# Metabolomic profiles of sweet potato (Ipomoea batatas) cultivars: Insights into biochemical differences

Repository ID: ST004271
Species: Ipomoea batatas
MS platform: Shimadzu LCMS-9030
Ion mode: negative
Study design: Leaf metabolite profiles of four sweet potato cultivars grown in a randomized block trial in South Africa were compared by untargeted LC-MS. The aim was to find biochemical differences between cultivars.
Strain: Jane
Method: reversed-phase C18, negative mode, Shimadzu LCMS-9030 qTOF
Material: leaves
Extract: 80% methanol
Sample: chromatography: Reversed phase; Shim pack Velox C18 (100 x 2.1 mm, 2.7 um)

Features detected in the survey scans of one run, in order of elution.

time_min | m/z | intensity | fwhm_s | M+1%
6.57 | 631.3081 | 1.3e3 | 6 | -
6.57 | 543.2550 | 1.1e3 | 6 | -
6.57 | 535.3135 | 3.8e3 | 3 | 31
6.57 | 648.2624 | 2.8e3 | 7 | -
6.57 | 724.5058 | 2.6e3 | 2 | 29
6.57 | 723.6900 | 1.3e3 | 2 | -
6.57 | 778.3022 | 1.0e3 | 6 | -
6.58 | 634.2464 | 4.3e3 | 7 | -
6.58 | 561.2018 | 2.0e3 | 2 | -
6.58 | 773.1785 | 2.6e3 | 6 | -
6.58 | 811.3323 | 1.7e3 | 5 | -
6.58 | 779.3045 | 1.7e3 | 5 | -
6.58 | 797.3168 | 1.4e3 | 5 | -
6.58 | 781.3391 | 1.3e3 | 3 | -
6.59 | 100.9331 | 3.7e3 | 12 | -
6.59 | 724.5333 | 3.5e3 | 4 | 27
6.59 | 635.2484 | 2.0e3 | 6 | -
6.59 | 527.2543 | 3.5e3 | 7 | 28
6.59 | 608.2268 | 1.3e3 | 8 | -
6.60 | 723.5304 | 3.8e3 | 2 | -
6.60 | 550.4101 | 2.1e3 | 1 | -
6.60 | 551.4280 | 1.6e3 | 2 | -
6.60 | 632.2471 | 2.1e3 | 7 | -
6.60 | 563.9771 | 1.2e3 | 5 | -
6.60 | 604.3425 | 1.1e3 | 10 | -
6.60 | 725.2085 | 1.0e3 | 3 | -
6.61 | 559.8746 | 3.5e3 | 2 | -
6.61 | 577.3866 | 2.0e3 | 1 | -
6.61 | 559.2228 | 1.7e3 | 4 | -
6.61 | 724.5677 | 1.2e3 | 6 | -
6.61 | 561.6104 | 1.7e3 | 2 | -
6.61 | 661.2397 | 1.6e3 | 4 | 49
6.61 | 132.9232 | 1.4e3 | 14 | -
6.61 | 562.5354 | 1.4e3 | 3 | -
6.61 | 559.1039 | 1.2e3 | 2 | -
6.61 | 277.1532 | 2.9e3 | 2 | -
6.61 | 559.2493 | 2.0e3 | 2 | -
6.61 | 560.3985 | 1.9e3 | 4 | -
6.61 | 539.2548 | 1.8e3 | 8 | -
6.61 | 550.4584 | 1.4e3 | 2 | -
6.62 | 560.1395 | 2.8e3 | 4 | -
6.62 | 550.4311 | 2.0e3 | 2 | 34
6.62 | 635.2308 | 2.5e3 | 4 | -
6.62 | 249.1500 | 1.1e3 | 3 | -
6.62 | 549.5238 | 1.0e3 | 2 | -
6.62 | 577.7096 | 2.3e3 | 2 | -
6.62 | 559.7439 | 1.8e3 | 2 | -
6.62 | 561.2274 | 1.6e3 | 4 | -
6.63 | 560.0845 | 3.1e3 | 7 | -
6.63 | 713.2442 | 2.5e3 | 5 | 41
6.64 | 593.4080 | 3.8e3 | 2 | -
6.64 | 134.8944 | 3.5e3 | 3 | 14
6.64 | 579.8710 | 2.3e3 | 2 | -
6.64 | 559.9689 | 1.6e3 | 2 | -
6.64 | 611.2388 | 1.7e3 | 5 | -
6.64 | 575.6168 | 1.1e3 | 2 | -
6.64 | 616.2379 | 1.1e3 | 5 | -
6.64 | 602.2173 | 1.1e3 | 2 | -
6.64 | 647.2613 | 3.7e3 | 25 | -
6.64 | 580.9512 | 2.4e3 | 3 | -
6.64 | 662.2563 | 1.6e3 | 2 | -
6.64 | 572.6389 | 1.1e3 | 2 | -
6.65 | 579.8795 | 3.9e3 | 2 | -
6.65 | 574.6353 | 2.0e3 | 3 | -
6.65 | 574.5670 | 2.0e3 | 3 | -
6.65 | 811.4675 | 1.6e3 | 4 | -
6.65 | 574.6848 | 1.2e3 | 2 | 87
6.65 | 594.4067 | 3.1e3 | 1 | -
6.65 | 576.1420 | 1.2e3 | 2 | -
6.65 | 575.8352 | 1.1e3 | 3 | -
6.66 | 713.1589 | 3.4e3 | 3 | -
6.66 | 298.1563 | 1.5e3 | 7 | -
6.66 | 574.8588 | 1.2e3 | 2 | -
6.66 | 560.5746 | 1.1e3 | 2 | -
6.66 | 560.1232 | 2.4e3 | 1 | 164
6.66 | 576.9416 | 2.3e3 | 1 | -
6.66 | 603.1680 | 2.1e3 | 6 | 41
6.66 | 575.3513 | 1.8e3 | 2 | -
6.66 | 560.2605 | 1.6e3 | 1 | -
6.66 | 572.9695 | 1.4e3 | 3 | -
6.66 | 576.2058 | 1.2e3 | 2 | -
6.66 | 573.8644 | 1.1e3 | 2 | -
6.66 | 576.8410 | 1.9e3 | 2 | -
6.66 | 574.6663 | 1.4e3 | 2 | -
6.66 | 576.0321 | 1.3e3 | 3 | -
6.66 | 576.4885 | 1.3e3 | 1 | -
6.66 | 574.2238 | 1.2e3 | 2 | -
6.66 | 573.5889 | 1.1e3 | 2 | -
6.67 | 661.2613 | 3.2e3 | 13 | -
6.67 | 559.8622 | 2.0e3 | 1 | -
6.67 | 714.1616 | 2.0e3 | 3 | 52
6.67 | 574.5309 | 1.7e3 | 3 | -
6.67 | 576.1190 | 1.5e3 | 2 | -
6.67 | 593.5302 | 1.5e3 | 1 | -
6.67 | 573.3387 | 1.4e3 | 2 | -
6.67 | 581.8963 | 1.3e3 | 10 | -
6.67 | 573.2139 | 1.2e3 | 1 | -
6.67 | 560.1800 | 1.1e3 | 3 | -
6.67 | 575.4213 | 1.1e3 | 1 | -
6.67 | 559.4555 | 3.3e3 | 4 | -
6.67 | 575.0541 | 2.8e3 | 2 | 76
6.67 | 574.8758 | 2.1e3 | 2 | -
6.67 | 576.7919 | 1.8e3 | 2 | -
6.67 | 572.5897 | 1.6e3 | 2 | -
6.67 | 575.7669 | 1.5e3 | 3 | -
6.67 | 575.7137 | 1.3e3 | 2 | -
6.68 | 574.9597 | 1.7e3 | 3 | -
6.68 | 580.8436 | 1.5e3 | 4 | -
6.68 | 573.7613 | 1.3e3 | 1 | -
6.68 | 593.9122 | 1.1e3 | 3 | -
6.68 | 579.7713 | 2.5e3 | 14 | -
6.68 | 576.8892 | 2.1e3 | 5 | -
6.68 | 576.6442 | 1.9e3 | 1 | -
6.68 | 560.2386 | 1.8e3 | 1 | -
6.68 | 575.8107 | 1.3e3 | 1 | -
6.68 | 593.1598 | 1.3e3 | 2 | -
6.68 | 595.4302 | 1.2e3 | 3 | -
6.68 | 579.3598 | 4.3e3 | 9 | -
6.68 | 576.9079 | 3.0e3 | 3 | -
6.68 | 579.6527 | 1.7e3 | 6 | -
6.68 | 574.2346 | 1.6e3 | 2 | -
6.68 | 580.6314 | 1.5e3 | 9 | -
6.68 | 681.1941 | 1.3e3 | 16 | -
6.68 | 580.6983 | 1.2e3 | 8 | -
6.69 | 576.5847 | 2.8e3 | 1 | -
6.69 | 575.1021 | 2.3e3 | 4 | -
6.69 | 574.5782 | 2.2e3 | 2 | -
6.69 | 576.8746 | 2.0e3 | 4 | -
6.69 | 575.1454 | 1.6e3 | 4 | -
6.69 | 573.1465 | 1.6e3 | 3 | -
6.69 | 559.8097 | 1.6e3 | 1 | -
6.69 | 573.4023 | 1.5e3 | 1 | -
6.69 | 559.9732 | 1.4e3 | 2 | 99
6.69 | 580.6656 | 1.2e3 | 11 | -
6.69 | 573.4319 | 1.1e3 | 2 | -
6.69 | 580.0982 | 4.0e3 | 6 | -
6.69 | 580.9264 | 4.0e3 | 6 | -
6.69 | 576.9732 | 3.9e3 | 3 | -
6.69 | 593.3922 | 3.6e3 | 12 | -
6.69 | 594.4058 | 1.8e3 | 2 | -
6.69 | 574.3630 | 1.8e3 | 2 | -
6.69 | 575.7897 | 1.7e3 | 3 | -
6.69 | 573.1637 | 1.6e3 | 2 | 75
6.69 | 572.6835 | 1.3e3 | 4 | -
6.69 | 572.7757 | 1.3e3 | 3 | -
6.69 | 573.0748 | 1.2e3 | 1 | -
6.69 | 691.2032 | 1.2e3 | 8 | -
6.69 | 573.6109 | 1.2e3 | 2 | -
6.70 | 580.5115 | 2.9e3 | 15 | -
6.70 | 579.2186 | 2.9e3 | 13 | 49
6.70 | 596.2842 | 2.5e3 | 15 | -
6.70 | 574.7479 | 2.5e3 | 2 | -
6.70 | 572.6027 | 1.3e3 | 1 | -
6.70 | 573.0518 | 1.2e3 | 2 | -
6.70 | 594.9879 | 1.1e3 | 6 | -
6.70 | 576.4292 | 1.0e3 | 3 | -
6.70 | 580.9693 | 3.5e3 | 3 | 44
6.70 | 580.3642 | 3.0e3 | 10 | -
6.70 | 576.2531 | 2.3e3 | 6 | -
6.70 | 574.3966 | 2.0e3 | 2 | -
6.70 | 581.1230 | 1.4e3 | 15 | -
6.70 | 575.7231 | 1.4e3 | 2 | -
6.70 | 573.8045 | 1.3e3 | 2 | -
6.70 | 574.3299 | 1.2e3 | 2 | -
6.70 | 575.3632 | 1.1e3 | 3 | -
6.70 | 579.5092 | 4.1e3 | 15 | 160
6.70 | 580.0623 | 3.6e3 | 14 | 56
6.70 | 579.8013 | 3.6e3 | 8 | 39
6.70 | 574.2790 | 2.5e3 | 2 | -
6.70 | 575.0632 | 2.1e3 | 3 | -
6.70 | 580.8938 | 2.0e3 | 14 | 74
6.70 | 579.5956 | 2.0e3 | 6 | -
6.70 | 574.0249 | 1.4e3 | 3 | -
6.70 | 594.9622 | 1.4e3 | 4 | -
6.70 | 573.7720 | 1.1e3 | 3 | -
6.70 | 582.2565 | 1.1e3 | 6 | -
6.70 | 582.9704 | 1.1e3 | 13 | -
6.71 | 580.4334 | 4.1e3 | 16 | -
6.71 | 580.5476 | 2.8e3 | 15 | 58
6.71 | 579.6237 | 2.2e3 | 11 | -
6.71 | 580.2001 | 1.8e3 | 8 | -
6.71 | 572.9341 | 1.7e3 | 2 | -
6.71 | 574.2013 | 1.7e3 | 3 | -
6.71 | 576.7392 | 1.6e3 | 1 | -
6.71 | 573.3773 | 1.3e3 | 2 | -
6.71 | 574.6037 | 2.3e3 | 4 | -
6.71 | 574.8911 | 1.6e3 | 4 | -
6.71 | 575.9077 | 1.6e3 | 2 | -
6.71 | 572.8328 | 1.5e3 | 3 | -
6.71 | 575.9706 | 1.5e3 | 1 | 109
6.71 | 573.6239 | 1.3e3 | 6 | -
6.71 | 573.7466 | 1.1e3 | 3 | -
6.72 | 575.5063 | 2.6e3 | 2 | -
6.72 | 575.1577 | 1.9e3 | 3 | -
6.72 | 582.0068 | 1.5e3 | 15 | 58
6.72 | 581.5879 | 1.5e3 | 16 | 100
6.72 | 580.9492 | 1.4e3 | 2 | -
6.72 | 575.3123 | 1.3e3 | 5 | -
6.72 | 573.0614 | 1.2e3 | 2 | -
6.72 | 573.6872 | 1.1e3 | 4 | -
6.72 | 572.5243 | 1.1e3 | 3 | -
6.72 | 579.5734 | 3.9e3 | 9 | -
6.72 | 580.3980 | 3.5e3 | 16 | -
6.72 | 579.7394 | 2.4e3 | 14 | -
6.72 | 574.4894 | 2.4e3 | 1 | -
6.72 | 575.3941 | 2.3e3 | 1 | -
6.72 | 575.5357 | 2.0e3 | 1 | -
6.72 | 572.8924 | 1.6e3 | 2 | -
6.72 | 594.1145 | 1.6e3 | 1 | -
6.72 | 574.1328 | 1.4e3 | 4 | -
6.72 | 581.1516 | 1.2e3 | 7 | -
6.72 | 580.9749 | 3.6e3 | 5 | 59
6.72 | 575.7026 | 2.0e3 | 3 | -
6.72 | 575.6020 | 2.0e3 | 2 | -
6.72 | 575.1888 | 1.8e3 | 1 | -
6.72 | 573.2501 | 1.8e3 | 1 | -
6.72 | 576.7642 | 1.4e3 | 3 | -
6.72 | 573.4136 | 1.3e3 | 1 | -
6.72 | 575.3854 | 1.2e3 | 1 | 104
6.72 | 595.4259 | 1.0e3 | 2 | -
6.72 | 594.0372 | 1.0e3 | 2 | -
6.73 | 578.6728 | 3.7e3 | 11 | -
6.73 | 675.2003 | 2.1e3 | 6 | 53
6.73 | 575.3502 | 2.0e3 | 1 | -
6.73 | 574.5476 | 2.0e3 | 3 | -
6.73 | 559.4283 | 1.8e3 | 5 | -
6.73 | 581.0930 | 1.8e3 | 15 | 70
6.73 | 581.5121 | 1.8e3 | 15 | -
6.73 | 576.5937 | 1.5e3 | 2 | -
6.73 | 575.4673 | 1.4e3 | 3 | -
6.73 | 573.5296 | 1.3e3 | 6 | -
6.73 | 573.1732 | 1.3e3 | 2 | -
6.73 | 576.8250 | 1.2e3 | 3 | -
6.73 | 593.8786 | 1.2e3 | 4 | -
6.73 | 595.0221 | 1.0e3 | 4 | -
6.73 | 579.5412 | 3.9e3 | 14 | -
6.73 | 574.6561 | 2.2e3 | 2 | 97
6.73 | 582.2809 | 2.1e3 | 13 | 20
6.73 | 573.3347 | 1.6e3 | 1 | -
6.73 | 573.2854 | 1.4e3 | 4 | -
6.73 | 576.5204 | 1.3e3 | 2 | -
6.73 | 582.1266 | 1.1e3 | 10 | -
6.73 | 581.3563 | 1.1e3 | 9 | -
6.73 | 572.4850 | 1.0e3 | 2 | -
6.74 | 581.0033 | 2.4e3 | 14 | -
6.74 | 573.2399 | 2.0e3 | 5 | 59
6.74 | 575.9964 | 1.5e3 | 5 | -
6.74 | 576.0650 | 1.5e3 | 5 | -
6.74 | 575.4343 | 1.4e3 | 1 | -
6.74 | 575.2165 | 1.2e3 | 2 | -
6.74 | 576.6873 | 1.1e3 | 2 | -
6.74 | 576.6373 | 1.8e3 | 2 | -
6.74 | 575.6725 | 1.7e3 | 1 | -
6.74 | 593.5128 | 1.5e3 | 2 | -
6.74 | 594.5217 | 1.4e3 | 6 | -
6.74 | 582.0715 | 1.3e3 | 9 | 61
6.74 | 576.2073 | 2.9e3 | 3 | -
6.74 | 575.1785 | 1.6e3 | 2 | -
6.74 | 572.7252 | 1.5e3 | 4 | -
6.74 | 576.7521 | 1.3e3 | 2 | -
6.74 | 572.7994 | 1.3e3 | 2 | -
6.75 | 575.0773 | 2.0e3 | 1 | 89
6.75 | 574.5125 | 2.0e3 | 4 | -
6.75 | 574.6323 | 1.6e3 | 3 | -
6.75 | 594.0340 | 1.3e3 | 2 | -
6.75 | 575.4546 | 1.8e3 | 2 | 99
6.75 | 575.0479 | 1.7e3 | 3 | -
6.75 | 573.4769 | 1.4e3 | 3 | 85
6.75 | 581.4461 | 1.3e3 | 14 | -
6.75 | 574.5578 | 1.3e3 | 3 | -
6.75 | 576.3964 | 1.0e3 | 5 | -
6.76 | 576.9347 | 2.5e3 | 2 | -
6.76 | 574.8335 | 1.8e3 | 4 | -
6.76 | 572.6942 | 1.2e3 | 2 | -
6.76 | 593.9156 | 1.1e3 | 3 | -
6.76 | 576.1041 | 1.6e3 | 3 | -
6.76 | 573.0734 | 1.4e3 | 1 | -
6.76 | 576.6756 | 1.2e3 | 2 | -
6.76 | 581.6199 | 1.1e3 | 9 | -
6.76 | 574.2487 | 1.1e3 | 2 | -
6.76 | 594.9292 | 1.0e3 | 6 | -
6.76 | 576.7101 | 1.4e3 | 1 | -
6.76 | 574.9057 | 1.4e3 | 2 | -
6.76 | 573.0207 | 1.1e3 | 4 | -
6.76 | 581.8498 | 1.1e3 | 9 | -
6.77 | 576.7828 | 1.7e3 | 2 | -
6.77 | 593.7885 | 1.2e3 | 2 | -
6.77 | 576.8034 | 1.7e3 | 3 | -
6.77 | 593.8475 | 1.7e3 | 2 | 57
6.78 | 579.1848 | 4.1e3 | 3 | -
6.78 | 574.7577 | 2.1e3 | 2 | -
6.78 | 575.0170 | 1.1e3 | 2 | -
6.78 | 565.2697 | 2.5e3 | 7 | -
6.78 | 574.3757 | 2.0e3 | 1 | 93
6.78 | 572.8435 | 1.6e3 | 1 | -
6.78 | 574.8033 | 1.4e3 | 2 | -
6.78 | 593.5586 | 1.2e3 | 2 | -
6.78 | 593.7766 | 1.1e3 | 2 | -
6.79 | 576.8589 | 1.6e3 | 4 | -
6.79 | 575.1714 | 1.5e3 | 1 | -
6.79 | 597.2889 | 1.3e3 | 9 | -
6.79 | 594.4202 | 2.4e3 | 4 | -
6.79 | 576.4563 | 1.2e3 | 3 | -
6.80 | 575.3079 | 1.2e3 | 3 | -
6.80 | 574.8657 | 1.5e3 | 1 | -
6.80 | 576.4148 | 1.2e3 | 2 | -
6.80 | 575.4931 | 1.1e3 | 3 | -
6.80 | 662.2631 | 1.5e3 | 6 | -
6.81 | 576.8907 | 1.9e3 | 3 | -
6.81 | 580.9668 | 3.0e3 | 1 | -
6.81 | 576.9598 | 1.7e3 | 3 | -
6.81 | 574.5349 | 1.4e3 | 1 | -
6.81 | 576.6145 | 1.3e3 | 2 | -
6.81 | 573.0848 | 1.2e3 | 3 | -
6.81 | 594.9554 | 1.0e3 | 2 | -
6.81 | 576.8015 | 1.8e3 | 2 | -
6.81 | 572.8688 | 1.4e3 | 1 | -
6.81 | 574.8394 | 1.4e3 | 4 | -
6.81 | 562.4661 | 1.1e3 | 7 | -
6.81 | 645.3931 | 1.1e3 | 3 | -
6.82 | 574.4895 | 1.4e3 | 4 | -
6.82 | 575.3657 | 1.1e3 | 1 | -
6.82 | 573.7957 | 1.1e3 | 1 | 99
6.82 | 574.5841 | 2.1e3 | 2 | -
6.82 | 717.1878 | 2.1e3 | 14 | -
6.82 | 574.8955 | 1.7e3 | 1 | -
6.82 | 576.0080 | 1.2e3 | 2 | -
6.83 | 574.7466 | 2.0e3 | 1 | 53
6.83 | 576.9258 | 1.9e3 | 1 | -
6.83 | 574.4491 | 1.1e3 | 3 | -
6.83 | 576.5547 | 1.6e3 | 2 | -
6.83 | 574.6047 | 1.4e3 | 3 | -
6.83 | 574.7953 | 1.2e3 | 2 | -
6.83 | 569.2745 | 1.1e3 | 10 | -
6.83 | 575.3760 | 1.1e3 | 1 | -
6.83 | 579.8332 | 3.7e3 | 3 | -
6.83 | 574.5172 | 1.4e3 | 3 | -
6.84 | 579.8419 | 3.6e3 | 2 | -
6.84 | 576.6326 | 1.7e3 | 3 | -
6.84 | 576.8444 | 1.9e3 | 3 | -
6.84 | 574.4133 | 1.4e3 | 2 | -
6.84 | 576.7497 | 1.3e3 | 3 | -
6.84 | 309.1744 | 3.6e3 | 11 | -
6.84 | 580.5833 | 2.2e3 | 14 | -
6.84 | 580.8547 | 1.9e3 | 2 | -
6.84 | 575.3091 | 1.7e3 | 2 | -
6.84 | 574.7659 | 1.3e3 | 2 | -
6.85 | 718.1946 | 1.7e3 | 13 | -
6.85 | 576.7831 | 1.5e3 | 2 | -
6.85 | 581.9552 | 1.1e3 | 6 | -
6.85 | 580.1373 | 2.4e3 | 6 | -
6.85 | 697.2279 | 1.3e3 | 15 | 45
6.85 | 572.1947 | 1.2e3 | 6 | -
6.85 | 574.4795 | 1.1e3 | 2 | -
6.85 | 575.9444 | 1.1e3 | 2 | -
6.86 | 731.2036 | 1.8e3 | 12 | -
6.86 | 580.8475 | 1.7e3 | 2 | -
6.86 | 576.8562 | 1.1e3 | 3 | -
6.86 | 562.4486 | 1.1e3 | 3 | -
6.86 | 574.6155 | 3.0e3 | 2 | 31
6.86 | 574.8778 | 1.8e3 | 3 | -
6.86 | 574.8168 | 1.3e3 | 1 | -
6.86 | 573.9461 | 1.2e3 | 2 | -
6.86 | 576.6521 | 1.2e3 | 3 | -
6.87 | 576.3317 | 3.0e3 | 12 | -
6.87 | 786.3312 | 2.3e3 | 6 | 39
6.87 | 575.7013 | 2.0e3 | 2 | -
6.87 | 574.9375 | 1.4e3 | 3 | -
6.87 | 576.9029 | 2.1e3 | 2 | -
6.87 | 580.8667 | 1.2e3 | 4 | -
6.87 | 575.7320 | 1.1e3 | 3 | -
6.88 | 299.2594 | 1.1e3 | 10 | -
6.88 | 575.0661 | 1.1e3 | 3 | -
6.89 | 689.3534 | 4.2e3 | 6 | 43
6.89 | 544.2666 | 2.2e3 | 7 | 32
6.89 | 767.3698 | 1.8e3 | 5 | -
6.89 | 574.9147 | 1.3e3 | 2 | -
6.89 | 576.8917 | 1.1e3 | 4 | -
6.89 | 593.4100 | 3.4e3 | 1 | -
6.89 | 579.8330 | 2.3e3 | 1 | -
6.89 | 995.6132 | 1.6e3 | 5 | -
6.89 | 579.5968 | 1.2e3 | 8 | -
6.89 | 576.9274 | 1.1e3 | 2 | -
6.89 | 630.2299 | 1.1e3 | 5 | -
6.90 | 771.3137 | 3.4e3 | 6 | 51
6.90 | 279.1641 | 2.3e3 | 10 | -
6.90 | 574.7278 | 1.5e3 | 2 | -
6.90 | 753.3020 | 1.1e3 | 6 | -
6.90 | 576.7368 | 1.0e3 | 2 | -
6.90 | 574.8034 | 1.3e3 | 3 | -
6.91 | 577.5473 | 4.3e3 | 4 | -
6.91 | 574.5716 | 1.2e3 | 2 | -
6.91 | 594.3860 | 1.2e3 | 2 | -
6.91 | 474.3819 | 1.0e3 | 2 | -
6.92 | 577.7083 | 2.6e3 | 3 | -
6.92 | 507.3098 | 1.6e3 | 6 | -
6.92 | 574.2970 | 1.1e3 | 7 | 54
6.92 | 605.2299 | 3.0e3 | 7 | 48
6.92 | 594.1385 | 1.7e3 | 2 | -
6.92 | 594.8495 | 1.2e3 | 4 | -
